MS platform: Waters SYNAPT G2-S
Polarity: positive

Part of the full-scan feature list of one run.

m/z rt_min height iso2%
410.849 12.06 4.9e2 -
318.125 12.06 4.8e2 -
493.123 12.06 4.3e2 -
329.193 12.06 3.8e2 -
240.004 12.06 2.3e2 -
373.121 12.11 1.1e3 -
255.121 12.11 5.8e2 -
333.094 12.11 5.2e2 -
750.784 12.11 4.9e2 -
189.053 12.11 4.6e2 -
220.114 12.11 3.9e2 -
164.144 12.11 3.7e2 -
257.098 12.11 3.4e2 -
362.149 12.11 3.3e2 -
232.168 12.11 3.2e2 -
448.886 12.11 3.2e2 -
836.743 12.11 2.1e2 -
533.221 12.11 1.9e2 -
158.191 12.11 1.8e2 -
705.130 12.19 1.8e3 61
257.136 12.19 1.3e3 -
175.133 12.19 6.7e2 -
125.071 12.19 6.3e2 -
373.219 12.19 5.4e2 -
845.704 12.19 4.2e2 -
614.815 12.19 3.3e2 -
386.842 12.19 3.0e2 -
123.092 12.25 1.5e3 -
375.214 12.25 1.1e3 -
215.089 12.25 8.0e2 -
277.105 12.25 4.3e2 -
286.952 12.25 3.6e2 -
172.153 12.25 3.5e2 -
389.096 12.25 3.4e2 -
358.151 12.25 3.4e2 -
273.131 12.25 3.4e2 -
133.077 12.25 3.3e2 -
190.098 12.25 3.3e2 -
425.136 12.25 3.1e2 -
126.085 12.25 2.7e2 -
140.083 12.25 2.7e2 -
221.117 12.25 2.6e2 -
206.129 12.25 2.4e2 -
353.079 12.25 2.1e2 -
135.003 12.33 6.2e2 -
136.088 12.33 5.4e2 -
355.153 12.39 4.1e2 -
262.182 12.39 3.8e2 -
124.076 12.39 3.6e2 -
199.094 12.39 3.6e2 -
194.130 12.39 3.5e2 -
154.098 12.39 3.0e2 -
761.569 12.39 2.9e2 -
698.775 12.39 2.8e2 -
188.120 12.39 2.6e2 -
108.949 12.39 2.6e2 -
171.063 12.39 2.0e2 -
273.167 12.44 2.8e3 -
111.092 12.44 9.7e2 -
329.230 12.44 3.1e2 -
279.194 12.44 2.6e2 -
181.096 12.44 2.6e2 -
209.129 12.44 1.9e2 -
350.255 12.52 4.5e2 -
685.434 12.58 3.1e3 -
663.453 12.58 2.0e3 -
114.893 12.58 3.8e2 -
155.154 12.58 3.2e2 -
289.072 12.58 3.2e2 -
786.827 12.58 3.1e2 -
178.159 12.58 3.0e2 -
258.139 12.58 2.8e2 -
803.651 12.58 2.1e2 -
200.184 12.58 2.0e2 -
231.098 12.58 1.9e2 -
274.172 12.66 4.0e2 -
347.132 12.66 3.6e2 -
184.112 12.66 2.9e2 -
232.172 12.66 2.8e2 -
345.186 12.66 2.7e2 -
413.324 12.66 2.5e2 -
429.318 12.66 2.4e2 -
361.243 12.66 1.8e2 -
125.108 12.72 1.6e3 -
103.076 12.72 5.5e2 -
178.134 12.72 4.7e2 -
179.118 12.72 4.0e2 -
127.087 12.72 3.8e2 -
343.172 12.72 3.2e2 -
740.755 12.72 2.7e2 -
167.119 12.72 2.5e2 -
200.238 12.72 2.3e2 -
226.156 12.72 2.2e2 -
412.851 12.72 2.1e2 -
128.954 12.72 1.9e2 -
138.103 12.79 1.1e3 -
241.105 12.79 3.0e2 -
113.071 12.79 2.4e2 -
132.080 12.79 2.0e2 -
158.097 12.85 1.1e3 -
